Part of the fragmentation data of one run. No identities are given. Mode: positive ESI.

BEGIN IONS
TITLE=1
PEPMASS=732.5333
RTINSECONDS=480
115.1120 317
117.0904 348
173.1519 527
175.1318 433
233.1725 627
348.2944 201
529.2660 209
728.5814 240
730.5278 287
732.5273 999
END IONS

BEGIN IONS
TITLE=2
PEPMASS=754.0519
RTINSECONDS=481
115.1109 108
117.0887 84
173.1521 139
174.1516 43
175.1341 45
231.1923 54
743.5598 73
751.5744 913
752.0759 999
754.0519 585
END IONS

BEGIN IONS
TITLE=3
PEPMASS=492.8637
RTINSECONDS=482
115.1119 391
173.1513 881
243.1749 341
481.8703 968
482.3720 608
482.8773 381
484.3470 999
484.8487 605
490.8802 416
492.8621 906
END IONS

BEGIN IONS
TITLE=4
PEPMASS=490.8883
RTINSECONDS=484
115.1102 443
173.1533 614
214.1547 234
243.1756 230
269.7189 242
298.7422 235
481.8694 999
482.3715 572
484.3474 801
484.8497 309
END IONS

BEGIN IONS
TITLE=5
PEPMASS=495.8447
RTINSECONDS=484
173.1515 362
231.1933 226
243.1741 234
272.1964 256
484.3468 729
484.8474 742
492.8615 607
493.3625 851
493.8661 192
495.8387 999
END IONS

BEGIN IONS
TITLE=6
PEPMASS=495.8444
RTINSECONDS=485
173.1524 321
214.1547 440
301.2169 291
484.3495 656
484.8512 601
485.3544 313
492.8608 954
493.3633 732
493.8656 330
495.8438 999
END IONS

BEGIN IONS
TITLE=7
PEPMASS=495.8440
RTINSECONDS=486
115.1099 375
173.1525 434
243.1743 389
484.3467 816
484.8495 509
485.3512 482
492.8625 999
493.3641 784
493.8606 290
495.8403 914
END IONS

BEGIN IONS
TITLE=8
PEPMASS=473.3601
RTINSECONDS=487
115.1107 494
117.0892 295
166.1232 188
173.1538 944
175.1322 999
231.1963 317
233.1728 560
291.2137 420
349.2604 210
425.3133 225
END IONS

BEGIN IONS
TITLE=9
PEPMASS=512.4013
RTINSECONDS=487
105.0310 77
115.1093 77
206.8002 80
282.1245 80
315.8636 83
371.7328 77
493.4038 100
510.2663 80
510.4352 120
512.3986 999
END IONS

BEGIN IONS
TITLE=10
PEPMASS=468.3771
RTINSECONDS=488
133.0974 157
183.1016 138
213.0828 126
275.8548 119
298.2508 126
364.3067 132
384.9774 132
421.3596 138
466.3647 132
468.3714 999
END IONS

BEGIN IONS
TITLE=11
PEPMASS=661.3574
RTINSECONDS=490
239.0856 60
308.0258 48
313.2679 56
497.3660 46
541.4082 131
542.4119 112
582.4923 58
583.5062 46
659.4666 82
661.3549 999
END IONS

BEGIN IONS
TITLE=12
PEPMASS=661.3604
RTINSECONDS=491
193.0417 55
341.3425 55
453.3548 55
467.3677 67
513.3798 52
541.4077 155
582.4193 54
582.4593 57
653.9657 54
661.3566 999
END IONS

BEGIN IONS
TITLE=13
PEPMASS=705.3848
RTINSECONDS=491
195.1273 54
287.1494 68
317.8947 56
365.1357 217
366.1371 72
405.2958 64
541.3962 62
585.4314 265
586.4393 134
705.3817 999
END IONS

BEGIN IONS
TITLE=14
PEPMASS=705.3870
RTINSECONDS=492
133.0836 45
239.0866 43
265.1004 75
331.1602 43
365.1299 168
366.1371 67
585.4321 230
586.4361 78
625.4907 58
705.3830 999
END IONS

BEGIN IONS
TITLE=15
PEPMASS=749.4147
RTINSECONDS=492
115.1101 142
117.0908 108
173.1514 346
175.1327 115
214.1532 142
269.7175 147
298.7377 137
629.4573 314
630.4590 214
749.4077 999
END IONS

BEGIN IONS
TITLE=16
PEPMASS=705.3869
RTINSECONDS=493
239.0825 41
365.1298 99
366.1381 49
495.2694 40
585.4302 175
586.4362 92
605.4519 35
625.4897 52
626.5277 47
705.3831 999
END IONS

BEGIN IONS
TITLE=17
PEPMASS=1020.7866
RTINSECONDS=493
97.1014 51
173.1498 68
234.1850 45
309.8918 43
403.2582 47
793.4359 56
814.4767 45
927.6008 62
1003.7412 95
1020.7769 999
END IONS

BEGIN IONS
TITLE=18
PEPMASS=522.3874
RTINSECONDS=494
115.1084 368
173.1521 303
510.8924 654
511.3888 828
511.8917 331
513.3634 717
513.8698 366
519.4075 474
519.9084 328
522.3876 999
END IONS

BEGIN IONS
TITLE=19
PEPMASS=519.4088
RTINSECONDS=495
115.1110 180
173.1528 406
231.1940 190
243.1745 161
510.8910 999
511.3939 590
511.8910 231
513.3665 379
513.8699 215
519.4036 619
END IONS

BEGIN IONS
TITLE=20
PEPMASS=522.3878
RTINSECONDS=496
115.1109 328
173.1525 560
510.8896 954
511.3907 696
511.8974 402
513.3671 875
513.8693 351
519.4060 594
519.9053 601
522.3835 999
END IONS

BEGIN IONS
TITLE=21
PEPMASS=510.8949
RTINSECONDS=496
115.1106 670
117.0896 253
173.1524 999
231.1934 276
233.1722 221
241.1996 214
243.1732 248
269.7191 243
298.7372 326
510.8917 794
END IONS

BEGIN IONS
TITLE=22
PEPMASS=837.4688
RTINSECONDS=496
287.1756 102
326.7643 106
368.2139 106
593.9284 106
717.5126 332
718.5194 176
736.5214 151
737.5308 111
749.4061 139
837.4588 999
END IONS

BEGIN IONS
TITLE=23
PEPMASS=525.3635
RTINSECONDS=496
173.1512 165
214.1529 136
513.3681 164
513.8703 305
514.3726 204
521.8816 320
522.3837 999
522.8852 419
523.3862 129
525.3611 296
END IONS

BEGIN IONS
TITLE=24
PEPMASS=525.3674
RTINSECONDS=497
173.1522 204
214.1511 189
513.3689 351
513.8698 399
514.3723 281
521.8833 449
522.3837 999
522.8846 468
523.3873 236
525.3619 350
END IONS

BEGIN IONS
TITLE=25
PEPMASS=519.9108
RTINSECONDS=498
115.1112 220
173.1523 479
269.7170 163
298.7390 184
510.8907 999
511.3929 618
511.8933 189
513.3696 498
513.8704 257
519.9056 449
END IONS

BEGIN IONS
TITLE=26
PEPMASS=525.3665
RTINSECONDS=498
173.1523 267
243.1741 204
513.3707 287
513.8661 304
514.3715 377
521.8804 507
522.3842 999
522.8859 669
523.3893 173
525.3643 576
END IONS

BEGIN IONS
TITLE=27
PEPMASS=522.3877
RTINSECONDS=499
115.1105 191
173.1525 569
510.8904 760
511.3932 658
511.8937 194
513.3681 744
513.8701 338
519.4027 509
519.9055 409
522.3836 999
END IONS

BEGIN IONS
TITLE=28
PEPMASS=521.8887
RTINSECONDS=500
115.1109 230
173.1530 484
510.8922 605
511.3929 558
511.8943 190
513.3702 399
513.8694 284
519.4056 419
519.9061 318
521.8830 999
END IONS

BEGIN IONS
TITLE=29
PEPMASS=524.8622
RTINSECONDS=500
115.1099 102
173.1510 146
214.1561 159
243.1743 112
513.3694 304
513.8702 341
521.8839 667
522.3845 999
522.8854 240
524.8623 464
END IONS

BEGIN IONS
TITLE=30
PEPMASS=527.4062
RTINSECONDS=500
286.9504 58
518.8921 97
521.3655 60
521.8690 78
524.0741 52
524.3600 843
524.8646 999
525.3615 431
525.8689 175
527.4036 202
END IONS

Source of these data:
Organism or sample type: Homo sapiens
Mass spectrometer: maXis
Preparation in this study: Skin swab extracts analysed by LC-MS/MS on a Bruker maXis qTOF; reference samples (standards, microbial cultures) run in the same way.
Material: skin swab
Title: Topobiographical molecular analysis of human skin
